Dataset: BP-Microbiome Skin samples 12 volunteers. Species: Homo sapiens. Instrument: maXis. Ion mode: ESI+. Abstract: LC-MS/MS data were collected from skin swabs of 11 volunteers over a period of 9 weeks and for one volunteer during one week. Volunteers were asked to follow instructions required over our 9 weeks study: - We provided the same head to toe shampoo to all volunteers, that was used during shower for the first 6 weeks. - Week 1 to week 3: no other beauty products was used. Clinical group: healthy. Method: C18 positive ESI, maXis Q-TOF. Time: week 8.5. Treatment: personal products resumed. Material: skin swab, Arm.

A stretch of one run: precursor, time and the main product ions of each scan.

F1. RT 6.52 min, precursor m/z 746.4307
97.066(241) 153.054(245) 251.095(281)
252.088(245) 306.183(232) 358.225(340)
367.141(272) 381.149(291) 413.259(241)
470.375(236) 507.343(250) 601.289(254)
645.508(395) 649.451(999) 650.444(549)
651.462(322) 696.952(259) 746.435(254)

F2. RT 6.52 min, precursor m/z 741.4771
131.070(379) 133.080(324) 138.134(420)
179.112(365) 221.140(358) 227.130(889)
257.218(324) 269.170(372) 472.257(358)
483.375(999) 625.239(441) 644.496(937)
644.544(372) 645.505(358) 676.200(448)
698.375(441) 709.472(420) 722.391(420)

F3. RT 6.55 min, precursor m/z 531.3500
102.069(819) 140.080(883) 176.084(794)
221.149(832) 262.928(679) 265.144(999)
289.186(794) 326.784(666) 328.177(870)
332.172(883) 395.257(679) 422.728(704)
439.223(717) 498.339(704) 502.728(704)
506.256(807) 509.984(717) 519.501(691)

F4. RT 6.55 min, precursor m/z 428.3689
95.088(370) 113.092(319) 203.106(328)
261.071(470) 275.204(512) 291.228(328)
296.182(395) 310.276(999) 310.320(462)
331.220(546) 337.125(403) 362.891(370)
371.205(470) 371.952(336) 372.869(344)
400.670(647) 409.340(420) 426.358(672)

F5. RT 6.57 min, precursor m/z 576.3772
114.103(669) 171.103(640) 215.140(786)
217.143(621) 233.178(562) 273.186(553)
279.189(582) 280.170(543) 290.160(630)
347.263(524) 349.233(543) 372.163(553)
390.198(553) 398.246(514) 461.296(504)
479.769(504) 541.340(999) 574.365(882)

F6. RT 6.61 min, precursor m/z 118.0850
117.149(204) 118.087(999) 118.171(107)

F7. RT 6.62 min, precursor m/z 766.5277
95.087(520) 133.086(546) 143.108(470)
171.110(403) 226.167(512) 227.125(428)
261.045(453) 263.160(420) 288.946(428)
291.228(420) 321.185(420) 321.256(470)
327.194(445) 333.209(512) 466.346(512)
537.406(479) 671.277(411) 766.539(999)

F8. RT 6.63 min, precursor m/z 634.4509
89.058(350) 126.097(361) 133.083(377)
135.118(300) 139.114(322) 140.066(305)
147.085(394) 184.075(350) 205.780(333)
243.151(389) 247.204(539) 248.224(350)
265.137(339) 475.312(394) 526.155(311)
617.427(477) 631.416(294) 634.450(999)

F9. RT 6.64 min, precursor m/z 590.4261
89.063(236) 127.077(204) 133.083(352)
165.089(208) 177.124(317) 238.134(190)
247.205(429) 248.208(387) 274.219(193)
291.228(236) 293.280(193) 448.239(190)
448.285(183) 451.199(200) 503.308(197)
560.883(215) 573.394(429) 590.418(999)

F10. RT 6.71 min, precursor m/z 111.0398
98.511(999) 99.531(566) 101.209(492)
104.583(238) 107.522(440) 108.516(507)

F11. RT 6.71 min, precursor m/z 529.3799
124.081(938) 155.119(765) 177.115(703)
177.996(654) 187.123(715) 213.216(678)
217.147(727) 276.165(974) 311.227(999)
339.213(666) 398.310(703) 405.188(765)
428.758(740) 436.765(777) 512.371(727)
514.222(666) 520.875(851) 523.851(765)

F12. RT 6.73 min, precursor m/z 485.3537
89.058(471) 131.072(464) 133.085(849)
188.108(500) 207.063(507) 239.187(492)
261.206(471) 275.204(471) 287.185(435)
289.159(471) 309.196(435) 384.239(999)
393.240(771) 393.756(492) 436.204(507)
477.344(785) 477.846(892) 482.228(457)

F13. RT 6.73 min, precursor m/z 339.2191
85.100(849) 87.086(481) 113.135(451)
127.146(376) 141.160(346) 155.174(360)
164.107(443) 178.065(436) 197.055(323)
204.153(368) 236.905(300) 255.143(330)
275.053(308) 306.249(240) 319.114(278)
321.181(255) 337.100(999) 337.161(368)

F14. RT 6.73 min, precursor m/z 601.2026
83.047(164) 117.102(153) 118.083(161)
133.085(155) 155.104(197) 164.082(211)
195.114(158) 224.243(180) 231.172(158)
233.074(222) 285.170(155) 326.217(150)
340.693(155) 381.103(169) 468.299(150)
479.163(155) 572.406(233) 601.207(999)

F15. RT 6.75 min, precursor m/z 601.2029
89.059(230) 118.098(213) 133.084(381)
146.098(230) 150.066(206) 234.083(257)
243.098(192) 259.243(257) 325.191(192)
335.251(223) 361.038(199) 377.166(189)
381.096(419) 386.344(186) 594.404(435)
598.363(203) 599.424(189) 601.204(999)

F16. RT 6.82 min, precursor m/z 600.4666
83.088(108) 89.060(113) 100.118(100)
117.089(158) 117.111(97) 127.072(104)
131.068(101) 133.087(140) 134.085(92)
169.197(108) 170.829(87) 173.147(88)
283.188(108) 415.249(129) 583.440(211)
584.445(217) 594.412(88) 600.470(999)

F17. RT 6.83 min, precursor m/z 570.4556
88.046(257) 89.061(276) 133.083(461)
134.082(281) 183.136(262) 215.125(262)
221.136(281) 271.196(266) 271.277(285)
288.922(281) 353.792(366) 503.134(271)
510.784(304) 533.344(257) 553.426(400)
563.382(271) 567.362(281) 570.456(999)

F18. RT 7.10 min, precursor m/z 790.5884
89.062(119) 93.075(99) 99.120(87)
125.095(86) 133.086(256) 134.089(88)
177.110(210) 222.131(78) 223.101(86)
283.266(82) 303.195(83) 371.227(98)
397.263(80) 433.323(82) 509.235(87)
743.381(91) 773.563(98) 790.591(999)

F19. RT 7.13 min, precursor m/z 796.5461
121.100(109) 179.115(129) 209.082(154)
270.181(109) 298.928(147) 301.173(116)
311.188(116) 329.175(114) 361.227(116)
409.122(116) 480.810(114) 573.386(107)
640.834(131) 665.382(120) 762.423(114)
792.642(147) 794.587(109) 796.544(999)

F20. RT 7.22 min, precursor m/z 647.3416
89.063(35) 140.068(40) 177.112(32)
179.109(47) 245.136(49) 266.165(48)
283.118(42) 313.180(34) 325.209(45)
365.292(34) 368.026(37) 500.436(35)
523.354(34) 527.392(99) 528.392(58)
603.290(40) 645.480(42) 647.340(999)

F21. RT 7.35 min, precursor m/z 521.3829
87.047(420) 89.057(584) 102.067(338)
133.087(912) 216.941(415) 221.945(310)
229.146(310) 239.158(333) 276.158(319)
327.762(310) 362.217(315) 406.247(415)
407.253(329) 512.873(999) 513.366(981)
515.342(315) 519.360(324) 521.382(447)

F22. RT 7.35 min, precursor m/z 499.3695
87.043(536) 89.060(999) 102.066(581)
133.090(935) 166.094(853) 208.131(545)
221.138(636) 230.161(626) 265.173(626)
297.075(745) 305.748(563) 332.193(554)
353.223(581) 362.732(599) 447.822(554)
491.358(799) 491.862(917) 493.331(699)

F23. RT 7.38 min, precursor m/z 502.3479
89.058(605) 102.063(500) 133.088(999)
141.164(394) 144.075(414) 166.095(447)
177.112(421) 186.110(467) 210.113(460)
234.156(473) 243.145(467) 254.145(414)
276.157(683) 395.221(815) 469.336(381)
491.362(388) 491.843(874) 493.837(545)

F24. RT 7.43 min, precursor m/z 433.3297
84.877(467) 90.064(480) 102.063(460)
133.085(795) 155.102(821) 177.111(493)
232.127(506) 243.150(421) 265.163(421)
307.680(453) 329.185(677) 377.223(427)
399.323(427) 413.262(703) 417.338(618)
424.815(723) 425.319(493) 427.293(999)

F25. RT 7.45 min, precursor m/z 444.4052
105.069(177) 107.084(235) 134.114(275)
140.068(214) 149.137(206) 157.116(210)
164.171(185) 187.145(181) 227.185(166)
274.074(221) 311.292(927) 312.298(452)
313.298(329) 345.159(268) 361.325(210)
383.333(195) 429.343(232) 444.408(999)

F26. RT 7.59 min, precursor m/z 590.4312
77.085(127) 146.089(105) 175.093(144)
175.114(113) 177.093(142) 189.168(102)
227.124(114) 283.206(113) 454.261(133)
505.308(113) 510.348(114) 510.383(111)
510.435(103) 510.452(172) 525.298(113)
528.808(122) 584.272(166) 590.431(999)

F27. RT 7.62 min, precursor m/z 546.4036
80.051(125) 89.058(133) 95.085(151)
102.066(155) 133.084(228) 144.077(149)
166.092(123) 168.107(123) 177.112(365)
199.117(143) 216.924(147) 221.134(210)
298.173(131) 358.767(125) 371.040(157)
437.230(157) 478.842(129) 546.404(999)

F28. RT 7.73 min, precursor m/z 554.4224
80.056(769) 89.060(999) 102.068(622)
133.088(434) 146.096(565) 153.167(434)
188.103(500) 208.128(532) 219.119(500)
312.258(434) 315.862(458) 328.202(426)
351.250(491) 525.936(483) 528.991(483)
535.030(491) 537.432(475) 551.441(516)

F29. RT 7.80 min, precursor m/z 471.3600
111.080(163) 123.075(159) 147.981(193)
151.095(156) 237.230(176) 238.066(190)
247.946(159) 270.257(190) 313.275(149)
359.314(190) 363.266(217) 375.357(217)
389.229(159) 442.229(186) 456.344(210)
468.179(207) 469.375(163) 471.363(999)

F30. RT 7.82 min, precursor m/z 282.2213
119.081(78) 127.072(125) 159.139(71)
201.074(47) 202.084(42) 210.127(104)
211.139(73) 212.149(69) 226.888(67)
263.234(91) 263.263(54) 273.002(56)
282.221(999)

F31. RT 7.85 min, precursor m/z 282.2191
134.096(308) 211.134(258) 242.253(427)
258.904(276) 259.894(371) 267.177(214)
270.116(38) 282.222(999)

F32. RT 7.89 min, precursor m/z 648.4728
199.125(97) 219.052(78) 251.136(82)
301.203(90) 331.175(126) 349.174(191)
349.211(85) 367.208(139) 372.214(136)
395.223(177) 395.276(77) 418.988(87)
513.356(75) 533.330(83) 587.410(81)
611.425(83) 634.153(85) 648.472(999)

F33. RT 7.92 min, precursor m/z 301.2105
97.105(244) 163.154(135) 166.171(120)
174.111(207) 183.098(180) 241.870(154)
242.089(41) 258.255(143) 259.254(376)
275.290(199) 276.267(64) 301.211(999)

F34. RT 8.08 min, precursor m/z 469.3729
79.056(410) 79.940(452) 83.088(802)
123.112(461) 135.115(504) 151.078(444)
178.113(435) 189.124(376) 210.957(563)
267.145(487) 279.232(521) 352.201(427)
395.909(410) 407.315(359) 449.376(700)
466.825(999) 467.835(367) 469.375(879)

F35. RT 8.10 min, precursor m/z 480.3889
114.139(375) 127.148(333) 133.084(605)
141.160(412) 151.097(303) 189.166(357)
224.026(333) 227.173(527) 236.049(388)
239.148(527) 330.269(406) 357.282(369)
396.305(303) 435.366(533) 441.216(285)
461.318(291) 465.430(285) 480.382(999)

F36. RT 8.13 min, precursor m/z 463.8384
81.028(313) 98.983(324) 101.094(335)
115.113(610) 116.110(324) 117.098(297)
173.154(999) 183.207(292) 185.132(427)
214.151(351) 252.189(302) 259.141(313)
272.188(302) 296.870(346) 365.302(292)
403.305(297) 405.327(308) 440.729(308)

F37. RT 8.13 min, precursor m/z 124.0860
111.514(301) 124.087(999)

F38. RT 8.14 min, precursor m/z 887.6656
96.080(281) 115.112(999) 117.089(272)
142.101(318) 173.151(350) 201.161(245)
231.193(554) 289.238(250) 409.296(241)
463.280(218) 486.358(218) 495.352(223)
503.032(254) 646.478(263) 715.522(336)
735.952(309) 759.424(263) 841.797(263)

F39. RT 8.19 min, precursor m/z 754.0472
115.111(604) 168.107(376) 173.152(999)
175.138(370) 177.122(370) 233.809(370)
289.240(388) 299.251(493) 330.731(438)
385.808(388) 516.162(388) 632.352(395)
657.956(487) 661.464(395) 743.055(376)
750.568(388) 751.555(395) 754.047(573)

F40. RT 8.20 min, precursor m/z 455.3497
80.948(554) 95.088(636) 115.078(590)
123.123(526) 129.068(536) 137.133(963)
138.136(626) 145.095(526) 175.151(581)
191.187(654) 212.160(772) 221.140(536)
261.151(581) 315.170(618) 377.351(572)
437.342(999) 453.298(853) 453.356(917)

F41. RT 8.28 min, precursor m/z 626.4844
87.041(240) 89.059(258) 117.089(280)
133.087(325) 177.109(430) 217.188(249)
221.142(353) 241.255(240) 247.154(285)
281.233(258) 397.232(253) 399.231(253)
421.826(267) 437.330(276) 494.830(240)
515.314(244) 581.472(407) 626.480(999)

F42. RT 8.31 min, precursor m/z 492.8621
115.110(695) 117.093(673) 173.155(684)
175.140(608) 185.143(999) 214.154(640)
215.148(630) 243.180(803) 272.195(619)
277.727(760) 290.249(630) 309.228(782)
312.827(630) 330.244(803) 367.233(640)
387.266(608) 449.385(695) 484.347(923)

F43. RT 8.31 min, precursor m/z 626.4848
91.074(308) 111.118(289) 117.087(279)
137.103(232) 166.090(398) 169.152(393)
177.109(223) 192.105(265) 201.088(265)
208.889(227) 227.056(232) 261.042(246)
336.246(270) 421.348(241) 553.371(213)
595.459(275) 624.512(407) 626.482(999)

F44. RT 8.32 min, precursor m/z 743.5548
101.069(292) 115.106(383) 133.087(282)
152.830(372) 157.126(330) 173.153(999)
173.178(377) 188.098(292) 203.163(345)
231.199(547) 251.190(313) 269.719(298)
296.339(324) 307.238(330) 328.743(425)
527.347(298) 545.366(351) 699.952(276)

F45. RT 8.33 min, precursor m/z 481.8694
89.056(372) 99.082(265) 102.099(256)
115.110(976) 117.091(590) 173.152(999)
174.159(432) 175.133(353) 189.157(274)
211.836(279) 233.178(330) 249.209(307)
269.715(265) 291.226(251) 435.364(321)
461.369(265) 463.409(265) 465.319(386)

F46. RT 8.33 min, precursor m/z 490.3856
76.078(455) 81.032(367) 101.097(402)
115.076(378) 115.112(845) 117.090(916)
173.156(999) 174.032(378) 176.137(438)
199.151(420) 214.157(757) 231.196(639)
233.171(426) 241.193(372) 243.180(893)
251.190(597) 481.365(449) 487.302(426)

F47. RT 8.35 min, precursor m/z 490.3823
81.030(508) 99.084(347) 115.111(525)
118.092(624) 173.155(999) 174.182(393)
175.128(341) 185.138(566) 214.156(849)
215.139(404) 233.173(341) 243.173(543)
255.160(364) 272.212(358) 422.345(341)
427.330(341) 445.308(375) 483.360(399)

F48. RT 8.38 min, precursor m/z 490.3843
81.032(208) 99.078(208) 115.110(605)
117.089(234) 135.079(221) 173.154(999)
174.161(199) 175.133(205) 185.138(221)
191.153(211) 214.153(329) 269.206(199)
278.861(215) 289.240(231) 481.858(364)
484.342(322) 484.852(306) 485.362(218)

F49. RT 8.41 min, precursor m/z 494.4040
81.069(831) 85.095(770) 87.091(638)
89.059(746) 115.095(686) 116.117(674)
133.085(782) 135.106(734) 177.114(891)
177.154(698) 310.246(746) 314.977(746)
351.220(963) 399.271(855) 449.384(999)
475.750(795) 485.390(638) 494.411(759)

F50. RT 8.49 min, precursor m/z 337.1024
147.073(317) 152.138(446) 223.027(310)
226.960(277) 236.135(371) 285.177(439)
319.274(331) 320.266(243) 326.921(230)
337.102(999)

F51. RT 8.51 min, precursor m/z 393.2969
147.116(129) 152.103(139) 167.033(142)
189.001(171) 227.197(191) 236.116(107)
262.824(110) 334.138(155) 347.330(42)
348.346(84) 349.237(133) 349.400(45)
358.884(204) 393.296(999)

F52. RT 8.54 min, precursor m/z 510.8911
115.111(999) 117.090(776) 135.105(265)
173.154(803) 174.137(184) 174.159(205)
175.133(586) 185.132(208) 214.159(342)
231.188(288) 233.177(291) 251.190(309)
272.192(214) 291.209(241) 309.234(232)
365.290(241) 381.328(306) 463.368(184)

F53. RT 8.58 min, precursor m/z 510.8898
76.079(234) 115.111(524) 117.089(800)
173.155(999) 175.131(348) 185.129(291)
214.156(727) 232.191(230) 233.175(762)
249.208(245) 261.216(249) 272.195(245)
283.173(245) 318.089(272) 349.260(432)
352.261(260) 381.328(237) 509.383(302)

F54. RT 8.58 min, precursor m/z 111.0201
106.015(738) 107.012(999) 111.024(647)

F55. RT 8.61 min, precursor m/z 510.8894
89.061(495) 115.111(999) 117.088(900)
173.158(528) 175.135(495) 176.092(537)
217.179(495) 221.134(462) 232.186(438)
238.904(462) 291.218(520) 309.182(520)
312.796(470) 377.220(462) 395.360(438)
469.376(685) 499.849(454) 508.383(462)

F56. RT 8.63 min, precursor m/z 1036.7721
89.062(288) 126.142(175) 133.087(170)
139.150(184) 169.209(172) 176.105(214)
221.139(223) 253.289(181) 297.317(199)
301.215(220) 404.176(164) 441.297(158)
599.411(164) 647.135(247) 929.004(217)
1019.732(247) 1034.400(178) 1036.767(999)

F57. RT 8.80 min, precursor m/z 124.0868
123.088(119) 124.032(99) 124.087(999)
124.160(42)

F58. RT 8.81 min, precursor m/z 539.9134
95.083(389) 115.111(999) 146.137(389)
155.985(409) 173.156(825) 184.892(555)
185.136(569) 193.159(534) 214.149(860)
223.065(430) 233.175(839) 243.173(506)
272.199(423) 291.222(395) 347.320(458)
382.327(500) 493.397(402) 513.673(437)

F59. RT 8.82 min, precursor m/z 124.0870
123.091(169) 123.110(158) 123.930(180)
124.036(180) 124.087(999)

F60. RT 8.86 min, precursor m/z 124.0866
123.090(140) 124.035(154) 124.086(999)
124.149(32)

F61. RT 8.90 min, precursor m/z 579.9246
101.098(264) 115.112(807) 117.090(302)
173.155(999) 174.159(286) 175.134(396)
185.134(476) 214.154(355) 231.193(436)
243.174(543) 272.193(235) 289.234(192)
308.295(188) 356.778(217) 568.934(273)
571.406(197) 571.916(284) 579.923(565)

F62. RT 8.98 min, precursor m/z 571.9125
81.031(299) 115.111(827) 116.113(214)
117.091(999) 118.096(212) 173.154(946)
175.130(405) 185.132(319) 214.155(453)
231.194(527) 243.175(327) 249.210(273)
264.265(203) 272.197(209) 280.264(180)
371.242(215) 503.361(241) 552.497(171)

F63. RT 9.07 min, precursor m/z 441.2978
111.118(178) 163.129(147) 184.886(94)
185.904(220) 191.200(133) 226.976(119)
271.059(122) 271.956(185) 306.894(206)
324.797(154) 370.766(220) 387.158(136)
394.720(150) 394.965(112) 421.369(175)
423.359(147) 425.370(168) 441.302(999)

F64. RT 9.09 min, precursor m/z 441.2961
158.986(198) 160.985(173) 171.001(146)
171.071(319) 183.093(121) 184.887(177)
190.897(170) 225.245(149) 227.896(215)
284.811(135) 291.079(135) 313.282(142)
325.277(163) 326.817(114) 407.356(278)
412.823(156) 423.338(118) 441.302(999)

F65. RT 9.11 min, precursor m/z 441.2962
107.968(237) 158.961(431) 163.146(185)
192.932(213) 208.077(398) 304.790(251)
311.841(331) 315.171(402) 369.243(161)
371.818(175) 384.287(279) 388.994(275)
389.712(303) 401.335(284) 424.046(189)
426.723(208) 439.457(241) 441.302(999)

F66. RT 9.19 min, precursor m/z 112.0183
110.017(999)

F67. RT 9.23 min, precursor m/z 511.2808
91.076(336) 142.938(999) 170.970(341)
234.239(256) 260.859(284) 273.989(275)
283.170(270) 285.244(241) 287.205(279)
326.655(298) 342.755(232) 418.790(213)
446.801(227) 451.753(232) 465.400(194)
469.359(232) 480.728(213) 489.802(208)

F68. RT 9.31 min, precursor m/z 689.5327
81.032(999) 87.975(670) 122.087(623)
130.098(729) 163.111(658) 184.903(776)
210.118(694) 249.002(611) 281.247(776)
283.258(635) 283.287(635) 291.840(658)
300.202(658) 591.358(646) 654.963(811)
667.446(646) 684.211(752) 688.013(635)

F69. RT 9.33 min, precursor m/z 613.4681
80.953(377) 115.109(348) 137.105(382)
177.113(371) 210.049(320) 243.183(337)
243.902(360) 243.940(348) 244.863(348)
255.234(548) 256.231(639) 301.219(371)
311.290(337) 365.350(360) 601.422(342)
610.991(342) 611.423(839) 611.925(999)

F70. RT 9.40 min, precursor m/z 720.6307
173.155(158) 255.230(592) 272.185(141)
283.263(999) 284.266(197) 295.269(165)
297.280(306) 369.045(132) 556.617(132)
612.471(160) 621.433(141) 638.477(134)
640.447(290) 640.940(143) 641.335(134)
641.431(254) 718.587(184) 720.631(821)

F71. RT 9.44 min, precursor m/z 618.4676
115.110(752) 117.080(972) 147.006(712)
216.925(766) 229.107(848) 243.859(876)
282.884(862) 290.995(698) 298.881(876)
299.245(876) 311.290(671) 353.819(657)
416.886(671) 470.333(766) 554.308(876)
574.593(999) 615.935(848) 616.567(794)

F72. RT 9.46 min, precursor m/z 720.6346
113.063(191) 125.135(206) 133.088(254)
141.165(254) 157.118(236) 171.025(236)
208.815(198) 243.180(284) 282.900(310)
283.261(999) 295.273(195) 590.451(195)
604.376(251) 640.452(494) 640.962(213)
641.949(195) 675.029(217) 720.638(445)

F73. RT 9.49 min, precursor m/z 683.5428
115.114(250) 117.093(206) 173.156(196)
227.205(186) 257.234(260) 258.007(190)
284.810(257) 312.312(196) 345.208(238)
352.937(190) 371.723(206) 379.905(199)
401.718(190) 459.740(215) 649.435(190)
681.287(190) 681.559(308) 683.542(999)

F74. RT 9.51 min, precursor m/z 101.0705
91.675(168) 101.071(999)
